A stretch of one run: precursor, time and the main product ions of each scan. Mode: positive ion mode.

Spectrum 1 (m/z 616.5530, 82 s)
m/z 211.8033(41)  257.8657(47)  261.9594(69)  286.9986(44)  329.9698(61)  332.0324(385)  333.0368(46)  333.9608(999)  334.9916(362)  335.9704(295)  336.9072(149)  385.1256(98)  397.9280(44)  458.0255(62)  501.8343(44)  518.1351(143)  524.9604(56)  543.3969(43)  559.2922(190)  563.8043(52)  571.8342(60)  578.3970(63)  581.1176(64)  591.1509(46)  596.2719(84)  598.6157(41)  606.3834(62).

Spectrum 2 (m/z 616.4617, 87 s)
m/z 235.9607(105)  250.9908(99)  258.0839(66)  266.8577(77)  272.2089(86)  283.2094(90)  327.8352(141)  330.3342(92)  330.9673(58)  331.8538(219)  333.9610(999)  334.9476(857)  335.9653(248)  359.9904(67)  360.8362(74)  379.9647(78)  383.2405(130)  390.1155(89)  392.8652(52)  410.9908(70)  421.0679(51)  430.0535(51)  469.9906(115)  503.1042(60)  504.7623(78)  530.2365(246)  541.2092(72)  551.2676(227)  556.2408(62)  559.2795(86)  576.2118(52)  595.1777(66)  595.3711(54)  596.0534(72)  601.4932(77)  605.9902(142).

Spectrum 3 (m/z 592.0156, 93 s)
m/z 212.1739(98)  215.9160(77)  238.1469(64)  248.8028(119)  258.8344(63)  274.8659(57)  277.8655(54)  278.2428(51)  286.7090(58)  293.0214(62)  308.1572(130)  308.7571(207)  331.8975(127)  333.0376(79)  334.0016(999)  335.0408(443)  336.0151(447)  355.3965(95)  356.1465(49)  376.0255(53)  387.9589(68)  466.1470(85)  476.0219(146)  477.8346(58)  497.7131(169)  499.7443(73)  504.7406(96)  515.9595(86)  518.0229(69)  543.6478(63)  543.9653(56)  545.1175(130)  550.1469(118)  562.7408(59)  571.8347(69)  573.3340(68).

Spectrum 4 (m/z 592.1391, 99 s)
m/z 169.9593(43)  182.0841(46)  188.7780(56)  193.8433(71)  212.8666(61)  223.9597(80)  237.8629(62)  243.8657(85)  270.8961(58)  283.9592(53)  308.0363(112)  315.9436(71)  330.8655(58)  332.1780(57)  333.0537(98)  333.8870(743)  334.0471(131)  334.8635(53)  335.2029(122)  335.9890(999)  354.3029(57)  382.0217(56)  386.7117(42)  387.2524(72)  472.8965(67)  488.2086(49)  544.7404(43)  545.9283(63)  573.9597(61)  580.6780(62).

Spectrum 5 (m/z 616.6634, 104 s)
m/z 170.9276(47)  210.8966(50)  233.7715(48)  308.0529(87)  318.9904(63)  331.9765(203)  333.0532(77)  334.0089(999)  334.9627(422)  335.8708(90)  352.7719(69)  361.9904(54)  384.9907(54)  412.1472(78)  452.0222(42)  456.0540(40)  469.1296(43)  472.2410(67)  492.3029(60)  531.2098(129)  538.9283(76)  543.0541(44)  557.0250(46)  560.4281(71)  569.1188(60)  571.5218(112)  577.8964(47)  593.7719(70)  597.0274(77)  597.1902(50).

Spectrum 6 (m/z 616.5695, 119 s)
m/z 187.9280(103)  218.0224(52)  241.8971(68)  267.9279(112)  291.8969(68)  315.9257(125)  329.8030(59)  330.0285(58)  332.0088(288)  332.8106(78)  333.9870(999)  334.9753(579)  335.9535(174)  358.3377(77)  372.0842(201)  379.9904(74)  389.1469(61)  455.0832(83)  458.0223(81)  472.0219(93)  473.0220(61)  490.1783(84)  491.1161(78)  502.0218(85)  503.2089(50)  504.1523(104)  527.0844(71)  543.1466(150)  549.3664(54)  554.1678(79)  569.0528(67)  574.2095(94)  580.1240(63)  582.8972(112)  595.7621(69)  596.1839(78).

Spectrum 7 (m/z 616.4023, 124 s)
m/z 188.8655(47)  214.0531(83)  236.0531(52)  237.9592(70)  249.8967(60)  289.2720(73)  292.9590(55)  298.7719(62)  321.8660(74)  332.0193(268)  333.0311(90)  333.9553(999)  334.9899(170)  335.1269(46)  335.9219(75)  336.0975(43)  337.0901(51)  338.0530(66)  371.9828(125)  377.9283(61)  382.9912(63)  442.1156(64)  454.0848(44)  502.9460(48)  523.9286(100)  526.0215(43)  527.9597(43)  534.9592(86)  535.8340(59)  538.8965(67)  542.8035(45)  552.2404(117)  569.1722(60)  570.0253(76)  597.5869(43)  607.1954(62).

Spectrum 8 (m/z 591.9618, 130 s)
m/z 159.9906(69)  219.9593(109)  238.0037(185)  257.8970(49)  271.9593(64)  286.7717(112)  295.0217(59)  319.9901(43)  333.9686(999)  334.9260(296)  335.2284(59)  336.0001(819)  337.0504(48)  337.9442(67)  378.0850(63)  379.8662(55)  382.7952(114)  385.4513(68)  387.3487(54)  442.8653(59)  490.0848(71)  492.0214(49)  495.0853(69)  501.0841(103)  517.9604(139)  527.9598(52)  532.9600(97)  543.8970(47)  546.8990(96)  549.8435(157)  553.9780(127)  556.9607(48)  567.1791(80)  573.2092(72)  574.2094(60)  587.2728(45).

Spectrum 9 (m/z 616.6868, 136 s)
m/z 211.8042(134)  228.9592(91)  237.8972(88)  251.9282(90)  257.2101(77)  267.0529(67)  275.9796(127)  315.8969(125)  317.1154(66)  329.9410(78)  331.9605(161)  332.9806(66)  333.9955(999)  334.9665(427)  335.9000(86)  336.1128(89)  386.0851(76)  432.9281(70)  458.2095(133)  481.1155(95)  500.7112(104)  503.9100(75)  505.0899(89)  518.2437(120)  526.1644(245)  530.1467(101)  554.1461(105)  554.7411(114)  558.1778(78)  559.4539(94)  560.2191(71)  570.1179(86)  577.1160(112)  580.8836(69)  588.7723(78)  590.3654(111).

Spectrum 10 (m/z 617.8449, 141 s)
m/z 218.0530(70)  221.8965(55)  224.1157(88)  237.8081(96)  267.3036(59)  277.8034(68)  284.1781(64)  288.9901(50)  293.9909(52)  317.9746(89)  332.1212(154)  333.9853(999)  334.9260(299)  336.0152(540)  336.3555(55)  337.0084(79)  352.9905(75)  353.4286(133)  387.0529(96)  387.9150(79)  432.1243(75)  458.2092(125)  462.2089(55)  471.1783(86)  473.2042(161)  501.1346(105)  505.2101(57)  510.9597(122)  532.1093(138)  542.0845(73)  556.5541(61)  557.9041(61)  558.8970(68)  573.1506(154)  582.0308(203)  585.8965(67).

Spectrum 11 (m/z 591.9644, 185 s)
m/z 169.9271(160)  211.9596(98)  222.9283(140)  250.9592(82)  251.9915(178)  269.9594(138)  293.8905(120)  306.8968(111)  307.8452(218)  330.9596(199)  332.3342(73)  334.0201(999)  335.1133(219)  335.9526(328)  336.9393(311)  354.8409(138)  356.0533(131)  356.4100(127)  413.8967(126)  433.1787(77)  488.3966(103)  528.8657(170)  536.0250(334)  541.9283(114)  542.6532(118)  544.0648(84)  544.8340(65)  546.1152(126)  547.6155(111)  552.9902(75)  556.1467(133)  562.9907(165)  572.0845(99)  572.8877(276)  573.8662(140)  581.6470(141).

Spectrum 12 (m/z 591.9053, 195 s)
m/z 197.9282(87)  203.9279(116)  214.8655(114)  237.8093(181)  244.9596(76)  251.9628(162)  256.2717(85)  259.8344(73)  279.9596(137)  308.1490(136)  309.1467(148)  326.9281(92)  333.0839(152)  333.9238(907)  334.9688(336)  335.9927(999)  339.9304(264)  358.4400(154)  363.8968(139)  364.7446(92)  376.8239(212)  393.0537(83)  394.9906(92)  444.8654(82)  513.1152(82)  527.9630(77)  529.3922(75)  531.0538(168)  543.9028(125)  546.1657(92)  560.8964(79)  563.4623(85)  564.0235(138)  569.4604(113)  572.1407(76)  574.9289(93).

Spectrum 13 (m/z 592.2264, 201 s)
m/z 212.0261(180)  237.8730(193)  239.8820(151)  265.9290(242)  270.2715(116)  290.8348(112)  292.9279(252)  308.1469(156)  312.9472(116)  322.9589(113)  333.9866(877)  334.8331(304)  336.0325(999)  336.9290(425)  337.1246(298)  355.3969(407)  362.8157(113)  386.8025(136)  421.9593(149)  453.1161(287)  491.9597(113)  492.9592(218)  501.7407(164)  519.0532(124)  521.7411(116)  530.9913(170)  549.2497(143)  558.0214(104)  562.3035(139)  562.8092(103)  564.3976(183)  572.1241(144)  573.9963(182)  574.8971(126)  575.1194(252)  584.5227(201).

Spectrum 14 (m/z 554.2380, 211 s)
m/z 433.9070(57)  437.7625(181)  438.7587(60)  477.8049(78)  478.8887(44)  491.9529(88)  493.8679(95)  494.9316(61)  495.8735(999)  496.9062(282)  497.8740(46)  535.9349(148).

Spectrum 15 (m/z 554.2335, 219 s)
m/z 211.8654(107)  273.9904(116)  364.8963(58)  365.9292(94)  390.2090(103)  395.3652(90)  419.8972(93)  432.9590(123)  435.8024(70)  437.7747(283)  438.0693(85)  438.7406(108)  438.9684(76)  440.1764(55)  458.7096(148)  470.8982(69)  476.1782(135)  477.7749(125)  478.8654(112)  479.0916(104)  491.9445(116)  492.9220(155)  494.7151(154)  494.8899(245)  495.8087(999)  496.0008(567)  496.7409(394)  496.9644(94)  497.8915(208)  518.0235(107)  520.1472(146)  533.8344(76)  535.9694(233)  536.6160(179)  536.9948(92)  551.7437(76).

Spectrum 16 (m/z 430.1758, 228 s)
m/z 131.1155(352)  219.0840(151)  240.9279(385)  254.9592(358)  256.8950(109)  295.9556(199)  299.9915(279)  310.0802(572)  312.9924(252)  330.0213(93)  333.8871(319)  336.0119(424)  336.7716(107)  337.9599(509)  339.0179(243)  348.1429(55)  368.8603(54)  376.8966(146)  383.1767(97)  394.8722(172)  402.1174(516)  410.9906(229)  412.7669(51)  428.0406(999).

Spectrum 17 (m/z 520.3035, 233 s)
m/z 176.8018(71)  236.8016(81)  255.8662(87)  256.0905(62)  259.8325(65)  289.8329(59)  305.8965(152)  329.9907(305)  337.0525(136)  342.1469(186)  348.7729(185)  359.9911(87)  367.9584(76)  386.7077(85)  387.9603(90)  389.8968(507)  399.6771(78)  428.2079(78)  428.8953(73)  430.8959(59)  432.1468(108)  438.6785(82)  438.8676(515)  444.9283(107)  445.9905(225)  458.3649(65)  475.9904(232)  482.0893(199)  500.0593(612)  500.7416(103)  501.0865(214)  501.8333(69)  502.5341(313)  503.0607(999)  503.3848(54)  503.9592(102).

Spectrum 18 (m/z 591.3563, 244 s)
m/z 211.9123(300)  232.8031(199)  239.8344(197)  244.0843(241)  245.2715(198)  251.9593(201)  253.8027(150)  254.8344(462)  256.8342(350)  292.8658(228)  308.2094(346)  327.9603(220)  330.9905(148)  333.8245(999)  333.9932(670)  334.2886(282)  334.9902(257)  335.9138(318)  355.1781(271)  355.4382(151)  455.9885(204)  463.8033(426)  484.8660(191)  491.9635(418)  518.3655(186)  528.4619(291)  532.9907(195)  546.0868(140)  550.6163(164)  552.8665(394)  555.9293(186)  563.1471(204)  570.9600(191)  572.2938(351)  573.0293(225)  573.2238(173).

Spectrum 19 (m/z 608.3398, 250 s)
m/z 195.0531(354)  303.0966(619)  307.8362(311)  309.9629(279)  310.8968(299)  312.8911(228)  313.8028(233)  326.9392(540)  331.9114(222)  337.7074(730)  357.1780(223)  360.8978(295)  386.8968(322)  421.8053(229)  422.7809(236)  442.1155(466)  459.8347(347)  463.9812(287)  480.9279(250)  486.3347(231)  495.0225(397)  526.6780(628)  531.9595(437)  547.1524(309)  547.8036(226)  562.0529(345)  577.7719(379)  579.1478(851)  588.0436(245)  588.4309(281)  589.0525(277)  590.2269(999)  590.4775(220)  591.0632(471)  592.1487(219)  605.3076(285).

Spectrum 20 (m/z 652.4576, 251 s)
m/z 265.1469(74)  283.0594(65)  295.9593(63)  308.8654(82)  310.8654(62)  335.9630(89)  350.9302(58)  352.9149(75)  356.9707(138)  367.8659(56)  369.9057(143)  371.1779(94)  400.8923(61)  412.9293(85)  420.9913(122)  439.9929(67)  444.1781(57)  488.1469(85)  490.1827(61)  503.9592(73)  517.9257(70)  564.9919(104)  569.9634(59)  576.5532(62)  591.2551(284)  591.9288(76)  592.2939(118)  593.5020(75)  605.1090(168)  606.2719(57)  622.0236(62)  623.3656(79)  624.5005(62)  632.8925(145)  635.2646(999)  636.2275(240).

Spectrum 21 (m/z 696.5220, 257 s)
m/z 220.9915(53)  238.9904(53)  309.0778(51)  310.9575(104)  337.9853(71)  345.0842(52)  371.3342(51)  397.0484(100)  412.0703(73)  414.9071(101)  415.7717(61)  486.1467(78)  532.9283(47)  555.8035(53)  577.0597(182)  580.0413(47)  594.7803(62)  631.0218(80)  632.3109(49)  635.1562(58)  638.1817(64)  654.1372(52)  658.0153(54)  659.1891(109)  659.4700(56)  663.3341(52)  665.1074(58)  676.0486(104)  676.7502(60)  677.1471(86)  678.2125(73)  679.2823(999)  679.4434(148)  679.8225(86)  680.2603(233)  681.1800(55).

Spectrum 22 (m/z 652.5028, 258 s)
m/z 206.9597(273)  303.8027(230)  337.0560(367)  350.8342(292)  353.8342(205)  366.9594(194)  368.0842(407)  369.8031(389)  380.9590(199)  388.1486(280)  396.1179(321)  407.9975(254)  486.9285(184)  512.3349(223)  515.8044(396)  518.0220(469)  519.1158(229)  519.7717(424)  569.8027(191)  576.9906(219)  579.3094(257)  584.4907(520)  591.1093(704)  592.3018(590)  595.0212(178)  598.9902(189)  606.2719(383)  616.0242(177)  620.0223(260)  620.5861(275)  622.9594(299)  632.1375(234)  632.8040(479)  633.1575(258)  634.9197(947)  635.2380(999).

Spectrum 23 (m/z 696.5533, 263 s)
m/z 212.9500(112)  337.9788(128)  345.8799(161)  359.0409(104)  397.7592(291)  397.9618(150)  400.7808(139)  413.1470(131)  414.4939(147)  418.7483(120)  419.8079(180)  421.2479(112)  429.1697(149)  440.0890(106)  448.4284(109)  458.8685(192)  468.0051(199)  498.8168(239)  573.0872(231)  612.0538(110)  626.7725(163)  631.0079(166)  648.1431(195)  649.0104(999)  650.9615(148)  656.1697(253)  658.9595(105)  660.0088(157)  661.0947(345)  666.0237(114)  676.0997(155)  677.1321(195)  678.3745(166)  679.2628(349)  679.4041(133)  682.7715(107).

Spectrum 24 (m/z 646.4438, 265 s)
m/z 235.9528(309)  266.8610(261)  268.8172(176)  290.9099(130)  303.8378(146)  305.8533(413)  315.9770(160)  316.8658(120)  319.8154(269)  331.8900(130)  332.9282(238)  333.7951(221)  349.6625(150)  349.9017(363)  354.9147(148)  359.2405(154)  364.7719(161)  386.9023(174)  390.7719(116)  431.0393(163)  447.9993(123)  450.8087(135)  465.9526(144)  487.8655(143)  533.8436(136)  550.0759(166)  583.9736(168)  605.8989(150)  609.1193(170)  610.0522(124)  624.6077(123)  626.0659(258)  628.1044(999)  629.0068(147)  629.8947(182)  644.1780(130).

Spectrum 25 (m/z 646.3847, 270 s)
m/z 232.8970(207)  237.9903(154)  313.9279(189)  317.9891(163)  328.4004(221)  333.9849(180)  347.8654(193)  349.9467(339)  350.7973(409)  361.8342(169)  420.4594(154)  437.1157(147)  446.6974(253)  455.9395(140)  473.9914(290)  474.8972(141)  543.9772(309)  545.1478(372)  562.5251(188)  562.9907(288)  568.2716(212)  581.1581(240)  590.8967(186)  597.1157(156)  600.0846(266)  601.8967(186)  608.0681(435)  609.3054(182)  610.1101(160)  626.0659(420)  627.1627(999)  628.0507(512)  628.7391(176)  629.1054(831)  638.1174(323)  644.3046(175).

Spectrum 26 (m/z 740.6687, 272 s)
m/z 282.9591(268)  331.9593(232)  339.0587(380)  402.8348(376)  420.8190(284)  442.9617(333)  455.8345(240)  457.0851(360)  459.9592(335)  467.9309(320)  470.0873(218)  501.8029(254)  504.8035(237)  550.8031(193)  595.3273(649)  612.1155(209)  625.3348(195)  626.0567(283)  656.2098(701)  657.1315(261)  657.7731(204)  664.1154(281)  681.2100(208)  681.5577(290)  685.0837(202)  686.5217(576)  693.8070(398)  704.0016(626)  707.1475(270)  711.1154(218)  722.3402(434)  723.0219(439)  723.3399(999)  724.0842(264)  731.9322(327)  738.4906(272).

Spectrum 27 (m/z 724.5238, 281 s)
m/z 204.9880(126)  248.9954(113)  267.1157(157)  291.2106(164)  378.9907(122)  399.0400(243)  414.0782(122)  415.1107(325)  444.2406(387)  476.9306(117)  481.9601(129)  489.7714(107)  498.9880(147)  526.8792(156)  545.3975(164)  554.3345(107)  572.0570(136)  572.9916(158)  576.3361(179)  577.3224(210)  579.2097(118)  596.0541(106)  625.4598(139)  634.0001(183)  640.3033(137)  671.1505(114)  679.2980(999)  689.0667(320)  704.3380(296)  705.0520(282)  705.2940(134)  706.3765(211)  706.8298(138)  707.3720(953)  708.1949(329)  722.4102(592).

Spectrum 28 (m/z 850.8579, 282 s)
m/z 333.9280(64)  378.0219(67)  396.2237(166)  492.5533(99)  543.8966(112)  551.3032(59)  552.0221(68)  554.2404(56)  566.0533(80)  568.0846(87)  569.1353(114)  649.7736(58)  684.3672(60)  704.3373(999)  705.3882(245)  723.2197(82)  736.3031(124)  758.2819(87)  778.4282(65)  780.9302(55)  790.6154(82)  795.1779(74)  795.9341(61)  796.8767(149)  798.3653(95)  803.9894(55)  812.1986(69)  814.1646(109)  815.2000(87)  820.2661(64)  825.2419(75)  826.2410(66)  829.7094(93)  830.3967(57)  832.2487(79)  832.8022(61).

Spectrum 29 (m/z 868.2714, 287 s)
m/z 396.1381(62)  412.1213(121)  414.1249(183)  415.1612(67)  576.2999(72)  720.4152(324)  721.4148(179)  722.4100(999)  723.3932(366)  724.4005(92)  850.4487(87)  866.4722(396).

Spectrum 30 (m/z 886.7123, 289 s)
m/z 396.1677(75)  397.1465(41)  414.1359(68)  430.1474(96)  431.0867(63)  432.1698(130)  494.1781(42)  705.4290(67)  722.4411(78)  723.3683(43)  724.3831(57)  738.4122(582)  739.3834(421)  740.4525(868)  741.3323(251)  741.5931(47)  742.4669(65)  866.3467(50)  868.2328(100)  884.5112(999).

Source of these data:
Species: Fungi
Acquired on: amaZon X
Preparation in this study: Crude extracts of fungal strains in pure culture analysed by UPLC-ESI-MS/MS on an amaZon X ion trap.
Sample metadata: method: UPLC-ESI-MS/MS, amaZon X; material: crude extract of pure fungal culture; setting: root endosphere isolate
Title: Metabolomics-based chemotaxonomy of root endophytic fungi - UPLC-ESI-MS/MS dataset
